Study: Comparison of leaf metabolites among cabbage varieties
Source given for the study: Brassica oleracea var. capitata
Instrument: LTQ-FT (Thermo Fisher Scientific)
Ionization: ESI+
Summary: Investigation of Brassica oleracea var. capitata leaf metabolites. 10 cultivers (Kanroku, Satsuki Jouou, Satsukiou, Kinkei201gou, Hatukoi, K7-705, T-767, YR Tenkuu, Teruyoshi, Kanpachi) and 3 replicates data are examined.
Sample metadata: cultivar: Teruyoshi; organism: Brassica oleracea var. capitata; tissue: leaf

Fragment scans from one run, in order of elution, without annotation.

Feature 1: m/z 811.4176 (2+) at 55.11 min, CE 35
Ion m/z;INTENSITY
666.152;0.140
666.919;0.033
679.839;0.170
680.492;0.409
722.390;0.044
723.139;0.099
727.741;0.040
736.644;1.000
737.456;0.232
787.818;0.064
788.508;0.155
793.261;0.087
794.258;0.058
802.168;0.048
994.438;0.038
1065.413;0.049
1066.426;0.051
1164.527;0.136
1165.570;0.136
1166.532;0.038
1221.546;0.058
1222.585;0.068

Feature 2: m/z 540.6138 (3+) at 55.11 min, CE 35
Ion m/z;INTENSITY
279.280;0.137
283.467;0.035
423.631;0.106
489.501;0.279
491.229;0.518
510.115;0.250
512.311;0.098
523.377;0.265
527.484;0.140
583.604;0.051
626.057;0.097
666.072;0.109
679.877;0.098
680.523;0.123
736.360;0.712
737.047;1.000
784.588;0.059
1038.419;0.073
1136.593;0.102

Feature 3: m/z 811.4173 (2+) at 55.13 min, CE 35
Ion m/z;INTENSITY
665.772;0.039
666.455;0.104
679.861;0.232
680.526;0.403
722.321;0.032
722.934;0.089
727.978;0.050
736.679;1.000
737.494;0.295
788.260;0.187
789.095;0.055
793.189;0.040
793.831;0.045
801.713;0.050
1065.469;0.063
1066.543;0.071
1164.529;0.122
1165.592;0.126
1166.609;0.052
1221.707;0.072
1222.601;0.065
1223.505;0.037

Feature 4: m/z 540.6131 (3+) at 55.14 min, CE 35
Ion m/z;INTENSITY
303.178;0.036
366.280;0.023
483.068;0.103
491.331;0.025
492.087;0.072
497.574;0.172
681.682;0.047
736.662;1.000
936.705;0.137
1037.791;0.069
1222.920;0.037

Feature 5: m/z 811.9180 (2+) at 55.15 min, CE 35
Ion m/z;INTENSITY
666.262;0.129
667.050;0.056
680.280;0.472
681.032;0.222
723.027;0.186
727.839;0.041
728.545;0.038
736.798;1.000
737.523;0.522
788.591;0.246
789.576;0.035
793.722;0.089
802.236;0.088
995.436;0.039
1065.512;0.052
1066.521;0.088
1164.656;0.096
1165.613;0.181
1166.573;0.071
1221.546;0.031
1222.572;0.072
1223.535;0.035

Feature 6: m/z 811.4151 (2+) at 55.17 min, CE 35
Ion m/z;INTENSITY
665.826;0.066
666.550;0.100
680.136;0.619
681.000;0.133
722.376;0.053
723.087;0.135
727.785;0.057
736.341;0.457
737.032;1.000
788.231;0.226
788.971;0.055
793.280;0.080
793.890;0.048
801.818;0.063
994.503;0.064
1065.536;0.056
1066.485;0.078
1164.534;0.130
1165.531;0.198
1166.575;0.057
1221.539;0.058
1222.584;0.062

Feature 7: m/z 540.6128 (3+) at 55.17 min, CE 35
Ion m/z;INTENSITY
397.143;0.229
407.092;0.218
423.236;0.175
427.172;0.419
437.396;0.189
496.034;0.615
504.970;0.098
509.534;1.000
522.420;0.152
523.518;0.125
736.588;0.439

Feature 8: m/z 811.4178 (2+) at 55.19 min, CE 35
Ion m/z;INTENSITY
666.144;0.134
667.076;0.040
680.157;0.483
681.017;0.100
722.788;0.095
723.661;0.025
727.802;0.041
728.631;0.029
736.717;1.000
737.531;0.190
788.322;0.183
789.393;0.030
793.590;0.110
801.731;0.024
994.549;0.039
1065.546;0.034
1066.532;0.061
1164.493;0.101
1165.566;0.123
1166.557;0.035
1221.651;0.045
1222.544;0.070

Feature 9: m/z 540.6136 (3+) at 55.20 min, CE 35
Ion m/z;INTENSITY
285.491;0.052
305.675;0.233
312.171;0.252
327.627;0.287
340.190;0.154
462.064;0.094
475.968;0.323
491.263;0.161
498.104;1.000
512.332;0.098
513.276;0.104
523.233;0.038
603.846;0.188
625.439;0.307
627.279;0.368
679.912;0.090
697.501;0.133
736.904;0.213
828.493;0.192
934.866;0.143

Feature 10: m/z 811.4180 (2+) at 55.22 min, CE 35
Ion m/z;INTENSITY
665.827;0.026
666.573;0.140
680.346;0.526
714.244;0.029
722.775;0.118
723.528;0.038
728.126;0.040
736.808;1.000
737.673;0.181
788.547;0.229
793.778;0.077
801.946;0.035
995.316;0.026
1065.343;0.031
1066.465;0.051
1164.554;0.101
1165.670;0.189
1166.593;0.050
1221.476;0.034
1222.700;0.062

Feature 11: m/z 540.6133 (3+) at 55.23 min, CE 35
Ion m/z;INTENSITY
420.288;0.065
440.354;0.785
467.244;0.232
475.431;0.117
512.359;1.000
728.879;0.254

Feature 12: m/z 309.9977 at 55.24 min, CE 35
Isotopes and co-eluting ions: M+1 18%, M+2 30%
Ion m/z;INTENSITY
175.128;0.021
177.020;0.038
180.074;0.025
201.988;0.096
203.968;0.170
208.145;0.035
209.018;0.049
210.127;0.022
211.081;0.021
240.132;0.026
244.012;0.281
245.061;0.045
246.059;0.592
247.119;0.067
267.928;0.584
281.981;1.000

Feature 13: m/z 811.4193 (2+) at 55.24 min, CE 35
Ion m/z;INTENSITY
666.213;0.153
667.074;0.046
671.646;0.040
679.851;0.158
680.495;0.471
681.354;0.040
722.890;0.194
727.815;0.044
728.495;0.048
736.661;1.000
737.445;0.426
788.508;0.305
793.176;0.044
794.013;0.094
994.624;0.031
1065.391;0.059
1066.456;0.083
1164.531;0.090
1165.529;0.149
1166.591;0.085
1221.497;0.028
1222.598;0.087

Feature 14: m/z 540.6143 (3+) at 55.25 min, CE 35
Ion m/z;INTENSITY
195.337;0.422
396.048;1.000
441.454;0.736
457.950;0.423
462.542;0.334
471.982;0.160
477.971;0.148
489.408;0.341
497.885;0.497
505.836;0.195
509.431;0.342
513.149;0.580
519.737;0.944
521.699;0.490
522.513;0.301
523.164;0.497
524.175;0.270
583.507;0.483
611.289;0.538
679.890;0.201
1148.525;0.343
1221.922;0.343

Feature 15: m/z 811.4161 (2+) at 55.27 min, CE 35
Ion m/z;INTENSITY
666.516;0.132
680.286;0.646
681.483;0.042
722.807;0.129
723.481;0.058
727.811;0.037
728.629;0.051
736.726;1.000
737.452;0.284
788.283;0.176
788.918;0.079
793.675;0.109
794.441;0.041
994.417;0.039
995.438;0.035
1065.480;0.061
1066.441;0.063
1164.566;0.099
1165.523;0.199
1166.637;0.047
1221.632;0.044
1222.634;0.056

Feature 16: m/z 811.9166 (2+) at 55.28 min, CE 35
Ion m/z;INTENSITY
666.210;0.122
667.035;0.069
679.883;0.090
680.542;0.557
681.437;0.068
722.793;0.124
723.579;0.077
728.093;0.064
736.816;1.000
737.492;0.490
788.314;0.177
789.070;0.144
793.668;0.121
794.541;0.037
802.216;0.089
995.514;0.044
1065.430;0.047
1066.489;0.074
1164.598;0.092
1165.551;0.177
1166.498;0.089
1222.618;0.068

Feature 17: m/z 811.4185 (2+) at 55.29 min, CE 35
Ion m/z;INTENSITY
308.184;0.029
666.085;0.132
680.073;0.457
681.036;0.082
722.658;0.134
723.436;0.032
727.730;0.046
736.616;1.000
737.447;0.170
787.804;0.083
788.594;0.132
793.273;0.061
793.959;0.035
801.727;0.050
994.393;0.036
1065.512;0.075
1066.511;0.046
1164.531;0.147
1165.544;0.113
1166.570;0.031
1221.624;0.053
1222.619;0.040

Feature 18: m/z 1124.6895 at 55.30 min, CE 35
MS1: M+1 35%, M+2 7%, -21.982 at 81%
Ion m/z;INTENSITY
864.479;0.021
994.523;0.044
995.554;0.068
1037.620;0.023
1038.662;0.033
1065.631;0.722
1066.605;1.000
1095.708;0.023
1096.727;0.031
1105.772;0.199
1106.692;0.217

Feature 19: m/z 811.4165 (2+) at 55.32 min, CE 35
Ion m/z;INTENSITY
666.169;0.153
679.780;0.269
680.511;0.429
722.660;0.149
723.451;0.040
727.757;0.052
728.586;0.036
736.301;0.466
736.986;1.000
788.147;0.223
789.018;0.071
793.208;0.065
793.871;0.054
801.816;0.050
994.480;0.046
1065.452;0.052
1066.375;0.073
1164.543;0.175
1165.577;0.163
1166.576;0.055
1221.565;0.054
1222.624;0.075

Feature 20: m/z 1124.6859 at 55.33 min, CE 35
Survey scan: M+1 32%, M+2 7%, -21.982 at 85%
Ion m/z;INTENSITY
863.577;0.020
994.578;0.043
995.702;0.063
1037.594;0.021
1038.672;0.043
1065.631;0.563
1066.630;1.000
1095.611;0.022
1096.675;0.036
1105.706;0.136
1106.674;0.243

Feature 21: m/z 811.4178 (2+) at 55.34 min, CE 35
Ion m/z;INTENSITY
308.312;0.044
666.024;0.145
679.765;0.327
680.540;0.482
722.445;0.096
723.085;0.122
727.643;0.054
736.354;0.751
737.020;1.000
788.194;0.255
788.988;0.064
793.206;0.088
794.035;0.071
801.762;0.078
994.510;0.059
995.519;0.042
1065.498;0.102
1066.562;0.046
1164.529;0.230
1165.546;0.148
1221.558;0.092
1222.583;0.069

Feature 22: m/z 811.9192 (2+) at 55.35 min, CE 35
Ion m/z;INTENSITY
666.261;0.096
667.020;0.044
679.993;0.135
680.609;0.306
681.390;0.038
722.839;0.096
723.627;0.049
728.155;0.038
736.971;1.000
737.933;0.093
788.574;0.180
793.714;0.078
794.611;0.033
802.164;0.051
995.476;0.032
1065.571;0.032
1066.493;0.064
1164.515;0.058
1165.570;0.147
1166.607;0.054
1221.599;0.025
1222.561;0.062

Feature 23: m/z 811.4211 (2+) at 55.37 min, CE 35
Ion m/z;INTENSITY
308.214;0.034
666.325;0.150
680.172;0.378
680.844;0.141
722.773;0.098
723.611;0.042
727.657;0.045
736.673;1.000
737.481;0.236
788.164;0.189
789.025;0.072
793.095;0.045
793.962;0.059
801.731;0.040
995.419;0.037
1065.491;0.046
1066.453;0.065
1164.562;0.128
1165.565;0.138
1166.564;0.044
1221.582;0.047
1222.578;0.047

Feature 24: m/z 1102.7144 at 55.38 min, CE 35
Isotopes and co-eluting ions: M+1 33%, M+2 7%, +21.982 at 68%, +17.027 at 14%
Ion m/z;INTENSITY
339.156;0.093
485.322;0.268
486.255;0.180
487.331;0.046
504.463;0.050
598.355;0.053
607.341;0.111
608.441;0.067
647.247;0.314
648.295;0.238
665.255;1.000
666.246;0.715
891.607;0.071
892.442;0.117
893.420;0.068
970.567;0.062
971.528;0.083
1043.359;0.081
1044.392;0.211
1074.346;0.052
1083.702;0.214
1084.656;0.419

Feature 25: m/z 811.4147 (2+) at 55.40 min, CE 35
Ion m/z;INTENSITY
666.083;0.162
666.832;0.035
679.775;0.224
680.444;0.412
722.714;0.129
723.429;0.049
728.135;0.047
736.328;0.494
737.041;1.000
788.182;0.189
788.992;0.073
793.005;0.055
793.793;0.069
801.793;0.050
994.483;0.045
1065.495;0.069
1066.535;0.057
1164.550;0.172
1165.521;0.135
1166.539;0.039
1221.690;0.075
1222.633;0.070

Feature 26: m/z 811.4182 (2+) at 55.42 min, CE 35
Ion m/z;INTENSITY
308.144;0.032
666.123;0.115
666.937;0.029
679.803;0.217
680.490;0.334
722.684;0.135
723.551;0.024
727.793;0.043
736.634;1.000
737.435;0.203
787.762;0.071
788.591;0.164
793.684;0.086
801.782;0.055
994.410;0.034
1065.512;0.071
1066.556;0.052
1164.554;0.134
1165.563;0.132
1166.566;0.040
1221.685;0.058
1222.600;0.043

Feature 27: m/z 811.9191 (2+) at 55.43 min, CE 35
Ion m/z;INTENSITY
666.240;0.119
667.037;0.055
680.189;0.414
680.986;0.287
722.785;0.107
723.518;0.071
728.201;0.060
728.978;0.033
736.788;1.000
737.520;0.614
788.549;0.245
793.771;0.091
794.577;0.039
802.231;0.101
995.403;0.036
1065.373;0.048
1066.449;0.072
1164.573;0.092
1165.576;0.244
1166.591;0.068
1222.651;0.068
1223.604;0.046

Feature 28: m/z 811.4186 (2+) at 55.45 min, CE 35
Ion m/z;INTENSITY
666.172;0.168
680.152;0.553
681.022;0.083
722.675;0.122
723.452;0.037
727.660;0.042
736.661;1.000
737.526;0.253
788.172;0.176
788.952;0.071
792.930;0.032
793.701;0.091
801.863;0.064
994.351;0.026
995.439;0.027
1065.490;0.063
1066.557;0.061
1164.519;0.133
1165.547;0.145
1166.480;0.054
1221.590;0.039
1222.560;0.066

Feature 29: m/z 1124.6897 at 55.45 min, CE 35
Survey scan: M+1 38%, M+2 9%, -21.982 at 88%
Ion m/z;INTENSITY
863.607;0.023
994.588;0.053
995.612;0.077
1037.592;0.024
1038.656;0.040
1065.791;0.813
1066.673;1.000
1095.672;0.026
1096.589;0.035
1105.799;0.177
1106.687;0.251

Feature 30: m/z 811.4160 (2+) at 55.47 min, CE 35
Ion m/z;INTENSITY
308.286;0.040
456.292;0.037
666.105;0.222
679.910;0.460
680.549;0.449
722.716;0.199
727.711;0.057
736.377;0.831
737.005;1.000
788.102;0.291
788.951;0.072
793.187;0.093
794.030;0.073
801.649;0.080
994.421;0.063
1065.498;0.106
1066.396;0.075
1164.521;0.236
1165.506;0.167
1166.550;0.047
1221.628;0.111
1222.611;0.075
